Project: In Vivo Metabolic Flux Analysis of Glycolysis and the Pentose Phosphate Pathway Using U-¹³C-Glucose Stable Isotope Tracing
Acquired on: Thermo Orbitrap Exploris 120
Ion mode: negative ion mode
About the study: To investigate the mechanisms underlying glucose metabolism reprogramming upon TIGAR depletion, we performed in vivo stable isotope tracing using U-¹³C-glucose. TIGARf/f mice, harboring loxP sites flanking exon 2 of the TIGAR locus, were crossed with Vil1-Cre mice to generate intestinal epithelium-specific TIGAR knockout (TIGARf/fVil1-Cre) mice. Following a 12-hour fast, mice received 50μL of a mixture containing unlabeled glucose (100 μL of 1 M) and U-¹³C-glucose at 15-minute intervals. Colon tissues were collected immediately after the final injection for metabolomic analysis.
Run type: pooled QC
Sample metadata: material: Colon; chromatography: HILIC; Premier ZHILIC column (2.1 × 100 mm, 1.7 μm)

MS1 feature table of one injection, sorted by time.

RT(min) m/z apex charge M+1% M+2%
5.19 272.774 2.4e5 - - -
5.19 541.118 5.8e5 - - -
5.19 589.039 3.8e5 - - -
5.19 571.029 3.6e5 - - -
5.20 314.019 1.6e6 - - -
5.20 620.101 1.2e6 - - -
5.20 865.092 1.1e6 1 30 -
5.20 450.940 3.5e5 - - -
5.20 486.042 2.7e5 - - -
5.20 736.041 2.7e5 - - -
5.20 543.133 2.3e5 - - -
5.20 248.969 2.0e5 - - -
5.20 878.047 2.0e5 - - -
5.20 444.031 8.0e5 - - -
5.20 724.085 4.1e5 - - -
5.20 740.058 3.6e5 - - -
5.20 876.149 3.2e5 - - -
5.20 504.964 2.6e5 - - -
5.20 89.044 2.2e5 - - -
5.21 231.062 1.3e6 - - -
5.21 777.207 5.0e5 - - -
5.21 461.995 4.3e5 - - -
5.21 466.013 3.9e5 - - -
5.21 595.033 3.3e5 - - -
5.21 235.974 2.3e5 - - -
5.21 583.077 2.3e5 - - -
5.21 445.981 2.1e5 - - -
5.21 450.039 4.5e5 - - -
5.21 602.104 4.1e5 - - -
5.21 266.940 3.5e5 - - -
5.21 278.034 3.3e5 - - -
5.21 267.072 2.7e5 - - -
5.21 608.150 2.6e5 - - -
5.21 270.877 2.5e5 - - -
5.21 617.015 2.2e5 - - -
5.22 125.965 1.5e6 - - -
5.22 143.976 1.3e6 - - -
5.22 114.020 1.3e6 - - -
5.22 71.014 1.2e6 - - -
5.22 134.895 5.8e5 - - -
5.22 75.009 5.8e5 - - -
5.22 134.034 5.3e5 - - -
5.22 322.983 4.6e5 - - -
5.22 321.985 2.9e5 - - -
5.22 351.057 2.7e5 - - -
5.22 113.024 2.2e5 - - -
5.22 72.993 2.2e5 - - -
5.22 335.003 2.1e5 - - -
5.22 115.921 1.4e6 - - -
5.22 288.888 9.4e5 - - -
5.22 231.955 7.7e5 - - -
5.22 406.002 4.7e5 - - -
5.22 269.088 3.0e5 - - -
5.22 343.019 2.1e5 - - -
5.22 229.998 2.0e5 - - -
5.22 169.955 2.0e5 - - -
5.22 325.991 2.0e5 - - -
5.22 320.987 1.3e6 - - -
5.22 272.883 9.1e5 - - -
5.22 301.065 5.7e5 - - -
5.22 342.969 5.4e5 - - -
5.22 303.024 4.8e5 - - -
5.22 99.926 3.7e5 - - -
5.22 84.939 3.7e5 - - -
5.22 296.008 2.7e5 - - -
5.22 228.945 2.2e5 - - -
5.22 273.883 2.0e5 - - -
5.23 193.035 7.5e5 1 9 -
5.23 309.032 5.2e5 1 10 -
5.23 331.014 3.5e5 - - -
5.23 249.967 2.9e5 - - -
5.23 103.004 2.2e5 - - -
5.23 83.014 2.0e5 - - -
5.23 344.032 1.9e5 - - -
5.23 328.059 5.6e5 - - -
5.23 346.987 3.7e5 - - -
5.23 344.965 2.4e5 - - -
5.24 247.971 7.3e5 - - -
5.24 265.083 2.7e5 - - -
5.24 325.006 2.2e5 - - -
5.24 134.895 8.8e5 - - -
5.24 358.943 2.1e5 - - -
5.25 636.199 9.9e5 1 26 5
5.25 274.104 8.1e5 1 11 -
5.25 243.062 6.5e5 1 13 -
5.25 272.054 2.7e5 - - -
5.25 132.034 2.4e5 - - -
5.25 231.099 3.4e5 - - -
5.25 154.012 2.4e5 - - -
5.26 192.911 2.6e5 - - -
5.26 236.953 2.0e5 - - -
5.27 100.934 1.2e6 - - -
5.27 134.895 1.1e6 - - -
5.27 195.906 6.2e5 - - -
5.27 334.126 1.3e6 1 14 -
5.27 156.067 2.5e5 - - -
5.27 176.895 2.1e5 - - -
5.27 316.115 2.0e5 - - -
5.27 200.056 1.2e6 1 10 -
5.27 614.124 3.8e5 1 24 -
5.28 351.120 2.4e5 - - -
5.28 516.004 2.1e5 - - -
5.28 425.569 2.1e5 - - -
5.28 504.077 6.1e5 1 22 -
5.28 377.114 3.8e5 - - -
5.28 494.022 2.9e5 1 14 -
5.28 324.026 2.3e5 - - -
5.29 478.048 7.8e5 1 18 -
5.29 401.006 6.2e5 1 9 -
5.29 500.030 3.0e5 1 13 -
5.29 478.983 2.0e5 - - -
5.29 382.995 4.6e5 - - -
5.29 630.112 4.1e5 1 22 -
5.29 685.020 3.3e5 1 24 -
5.29 360.984 3.3e5 - - -
5.29 500.931 3.3e5 1 23 -
5.29 420.959 2.9e5 - - -
5.29 515.056 2.6e5 - - -
5.29 427.013 2.5e5 1 15 -
5.29 511.986 2.2e5 1 13 34
5.29 658.161 2.1e5 1 22 -
5.30 287.982 1.7e6 1 7 4
5.30 170.046 1.2e6 1 8 -
5.30 345.010 7.2e5 1 11 -
5.30 669.046 7.0e5 1 22 8
5.30 253.050 5.0e5 1 6 -
5.30 144.067 4.5e5 - - -
5.30 100.934 4.1e5 - - -
5.30 114.020 1.4e6 - - -
5.30 111.009 1.0e6 - - -
5.30 112.052 4.4e5 - - -
5.30 442.987 2.6e5 1 14 -
5.31 239.034 5.2e5 - - -
5.32 156.030 1.7e6 - - -
5.32 112.052 3.8e5 - - -
5.32 304.115 6.0e5 1 11 -
5.32 520.059 2.1e5 1 31 -
5.32 329.060 4.0e5 1 17 -
5.33 71.014 6.1e5 - - -
5.33 112.040 5.7e5 1 8 -
5.33 371.071 3.7e5 - - -
5.33 274.966 3.3e5 1 29 -
5.33 261.016 2.4e5 - - -
5.33 160.061 7.5e5 - - -
5.33 96.993 2.0e5 - - -
5.35 142.051 2.3e5 - - -
5.35 160.062 1.3e6 1 8 -
5.36 146.046 6.7e5 - - -
5.36 179.056 4.9e5 - - -
5.36 136.892 3.7e5 - - -
5.36 217.003 1.1e6 - - -
5.36 382.100 1.1e6 1 16 -
5.36 323.146 6.9e5 1 13 -
5.36 337.078 6.9e5 1 11 -
5.36 182.043 4.9e5 1 8 -
5.36 172.958 2.2e5 - - -
5.36 272.883 5.6e5 - - -
5.36 154.947 3.7e5 - - -
5.36 685.030 2.1e5 1 32 -
5.36 236.953 2.0e5 - - -
5.37 663.048 7.3e5 1 26 8
5.37 195.906 6.2e5 - - -
5.37 117.929 3.2e5 1 11 -
5.37 192.911 2.2e5 - - -
5.37 154.062 2.0e5 - - -
5.37 141.017 6.5e5 - - -
5.38 412.032 2.1e5 1 15 -
5.38 161.046 2.0e5 - - -
5.38 78.959 6.6e5 - - -
5.39 102.028 3.5e5 - - -
5.39 333.059 2.1e5 - - -
5.39 227.937 2.1e5 - - -
5.39 111.009 1.2e6 - - -
5.39 200.950 1.1e6 1 4 -
5.39 129.019 4.7e5 - - -
5.39 85.004 4.5e5 - - -
5.39 172.010 3.5e5 - - -
5.39 156.960 3.2e5 - - -
5.39 226.929 2.9e5 - - -
5.39 244.939 2.8e5 - - -
5.40 193.026 2.2e5 - - -
5.40 478.090 2.0e5 - - -
5.40 96.970 1.2e6 - - -
5.40 391.033 9.8e5 1 16 -
5.40 212.963 8.4e5 - - -
5.40 89.024 6.8e5 - - -
5.40 99.009 4.9e5 - - -
5.40 380.976 4.6e5 - - -
5.40 558.998 3.4e5 - - -
5.40 574.972 3.3e5 - - -
5.40 317.028 3.3e5 - - -
5.40 509.091 3.0e5 - - -
5.40 495.042 3.0e5 - - -
5.40 248.984 2.4e5 - - -
5.40 390.036 2.3e5 - - -
5.41 365.002 1.7e6 - - -
5.41 537.016 8.2e5 - - -
5.41 752.060 3.9e5 - - -
5.41 552.990 3.6e5 - - -
5.41 230.973 2.8e5 - - -
5.41 731.012 2.1e5 - - -
5.41 252.921 2.0e5 - - -
5.41 268.937 1.8e6 - - -
5.41 258.038 1.5e6 1 9 -
5.41 402.987 1.2e6 - - -
5.41 234.910 9.8e5 - - -
5.41 384.977 8.8e5 - - -
5.41 250.973 8.5e5 - - -
5.41 197.895 7.8e5 1 15 -
5.41 363.033 5.0e5 - - -
5.41 423.007 4.1e5 - - -
5.41 595.022 3.6e5 1 34 -
5.41 152.996 3.3e5 - - -
5.41 538.979 3.2e5 - - -
5.41 209.030 3.2e5 - - -
5.41 253.050 2.0e5 - - -
5.41 198.893 2.0e5 - - -
5.41 381.044 2.0e5 - - -
5.41 426.932 2.0e5 - - -
5.41 178.884 1.7e6 - - -
5.41 303.049 9.4e5 - - -
5.41 265.148 4.1e5 - - -
5.41 194.900 3.7e5 - - -
5.41 298.024 3.1e5 - - -
5.41 502.912 2.9e5 - - -
5.41 304.115 2.9e5 - - -
5.41 580.046 2.6e5 - - -
5.41 312.888 2.5e5 - - -
5.41 838.025 2.2e5 - - -
5.41 441.069 2.1e5 - - -
5.41 179.884 2.1e5 - - -
5.41 972.083 2.0e5 - - -
5.41 346.914 2.0e5 - - -
5.42 800.070 1.6e6 1 26 8
5.42 328.937 1.6e6 - - -
5.42 211.001 1.3e6 - - -
5.42 816.044 6.5e5 1 24 -
5.42 424.971 4.0e5 - - -
5.42 374.086 3.6e5 - - -
5.42 216.985 2.8e5 - - -
5.42 822.052 2.7e5 - - -
5.42 459.031 2.2e5 - - -
5.42 124.007 6.8e5 - - -
5.42 858.075 3.7e5 - - -
5.42 119.024 2.5e5 - - -
5.42 301.033 2.2e5 - - -
5.43 203.087 1.4e6 - - -
5.43 402.995 1.3e6 - - -
5.43 118.023 1.2e6 - - -
5.43 201.071 8.5e5 1 20 18
5.43 302.533 7.4e5 2 23 -
5.43 96.960 5.3e5 - - -
5.43 738.116 4.9e5 - - -
5.43 519.053 1.7e6 1 17 -
5.43 216.945 7.4e5 - - -
5.43 202.969 6.3e5 - - -
5.43 494.047 3.6e5 - - -
5.43 210.008 3.4e5 - - -
5.43 563.069 2.4e5 - - -
5.44 195.992 1.9e6 1 6 -
5.44 364.950 1.1e6 - - -
5.44 644.031 1.1e6 1 25 -
5.44 400.971 6.1e5 - - -
5.44 577.059 4.9e5 - - -
5.44 151.520 4.5e5 - - -
5.44 541.035 3.4e5 - - -
5.44 604.059 2.9e5 - - -
5.44 954.121 1.8e6 1 32 9
5.44 399.010 7.9e5 1 11 -
5.44 684.051 7.6e5 1 21 -
5.44 976.103 6.2e5 1 34 -
5.44 382.961 4.9e5 - - -
5.44 342.008 3.0e5 - - -
5.44 111.020 2.9e5 - - -
5.44 232.895 2.7e5 - - -
5.44 164.905 2.3e5 - - -
5.45 179.892 1.3e6 - - -
5.45 992.076 3.7e5 - - -
5.45 798.054 3.2e5 - - -
5.45 203.082 3.1e5 - - -
5.45 610.084 2.5e5 - - -
5.45 408.047 1.9e5 - - -
5.45 380.945 1.8e6 1 6 -
5.45 314.019 1.4e6 - - -
5.45 398.955 1.2e6 1 9 -
5.45 192.900 1.1e6 - - -
5.45 112.052 4.6e5 - - -
5.45 220.895 4.0e5 - - -
5.45 181.900 3.4e5 - - -
5.45 250.905 3.2e5 - - -
5.45 1043.133 2.8e5 - - -
5.45 106.981 2.1e5 - - -
5.46 180.900 2.0e6 - - -
5.46 248.957 8.2e5 - - -
5.46 228.957 6.7e5 - - -
5.46 242.034 6.6e5 - - -
5.46 197.903 4.7e5 - - -
5.46 544.039 3.0e5 - - -
5.46 362.934 2.7e5 - - -
5.46 103.004 2.5e5 - - -
5.46 79.957 2.5e5 - - -
5.46 887.067 2.1e5 - - -
5.46 446.965 1.4e6 1 16 -
5.46 269.916 1.3e6 1 20 -
5.46 179.892 1.2e6 - - -
5.46 369.022 1.0e6 1 14 -
5.46 131.035 8.7e5 - - -
5.46 147.030 7.7e5 - - -
5.46 384.996 6.5e5 - - -
5.46 717.069 6.2e5 1 27 -
5.46 266.921 5.8e5 - - -
5.46 409.043 5.7e5 - - -
5.46 165.040 4.9e5 - - -
5.46 361.018 4.3e5 - - -
5.46 539.020 3.7e5 - - -
5.46 733.043 3.2e5 - - -
5.46 246.968 3.2e5 - - -
5.46 348.037 3.0e5 - - -
5.46 484.054 2.0e5 - - -
5.46 87.045 3.8e5 - - -
5.46 80.965 2.2e5 - - -
5.47 124.007 1.9e6 - - -
5.47 136.007 1.0e6 - - -
5.47 648.096 7.8e5 1 21 9
5.47 174.947 4.2e5 - - -
5.47 192.023 3.7e5 - - -
5.47 472.063 3.7e5 - - -
5.47 788.090 3.3e5 - - -
5.47 217.980 3.1e5 - - -
5.47 154.018 3.0e5 - - -
5.47 216.854 2.3e5 - - -
5.47 530.014 2.2e5 - - -
5.47 566.027 2.0e5 - - -
5.47 399.974 1.9e6 1 9 -
5.47 111.009 1.6e6 - - -
5.47 601.105 2.7e5 - - -
5.47 588.009 2.3e5 - - -
5.47 670.078 2.1e5 - - -
5.48 239.962 6.8e5 - - -
5.48 752.132 5.5e5 1 32 -
5.48 254.991 5.0e5 - - -
5.48 426.013 3.5e5 1 14 -
5.48 255.936 2.6e5 - - -
5.48 192.911 2.2e5 - - -
5.48 481.050 1.2e6 1 20 -
5.48 174.041 8.7e5 1 9 -
5.48 195.906 5.2e5 - - -
5.48 530.068 2.7e5 - - -
5.48 156.030 2.3e5 - - -
5.49 171.006 9.5e5 - - -
5.49 89.024 9.2e5 - - -
5.49 132.030 7.5e5 - - -
5.49 128.035 5.9e5 - - -
5.49 274.104 5.9e5 1 11 -
5.49 179.056 5.5e5 - - -
5.49 146.046 5.1e5 - - -
5.49 136.892 3.1e5 - - -
5.49 273.038 2.8e5 - - -
5.49 273.966 2.6e5 - - -
5.49 141.017 6.1e5 1 7 -
5.50 184.955 5.1e5 - - -
5.50 246.955 3.5e5 - - -
5.50 337.056 3.5e5 1 11 -
5.50 251.004 3.3e5 - - -
5.50 103.040 3.0e5 - - -
5.50 243.099 2.7e5 - - -
5.50 140.965 2.0e5 - - -
5.50 154.947 2.6e5 - - -
5.50 313.044 2.2e5 - - -
5.51 101.024 6.1e5 - - -
5.51 138.980 2.0e5 - - -
5.52 211.001 2.2e5 - - -
5.52 272.883 3.5e5 - - -
5.53 89.024 1.3e6 - - -
5.53 115.004 8.2e5 - - -
5.53 429.058 4.1e5 1 14 -
5.53 270.968 3.6e5 - - -
5.53 117.929 3.4e5 - - -
5.53 160.025 4.1e5 - - -
5.53 173.009 3.2e5 - - -
5.53 495.029 2.4e5 - - -
5.54 406.914 2.0e5 - - -
5.54 306.940 1.3e6 1 9 -
5.54 423.022 1.2e6 1 15 -
5.54 437.034 7.7e5 1 14 -
5.54 172.955 6.9e5 - - -
5.54 563.078 6.4e5 1 13 -
5.54 599.076 4.4e5 - - -
5.54 422.026 3.2e5 - - -
5.54 144.923 3.2e5 - - -
5.54 100.934 3.1e5 - - -
5.55 432.984 1.6e6 1 14 -
5.55 89.024 1.5e6 1 5 -
5.55 85.029 8.3e5 - - -
5.55 591.074 2.7e5 - - -
5.55 667.126 2.6e5 - - -
5.55 843.111 2.5e5 - - -
5.55 88.988 2.3e5 - - -
5.55 577.094 8.9e5 1 20 -
5.55 96.960 8.2e5 - - -
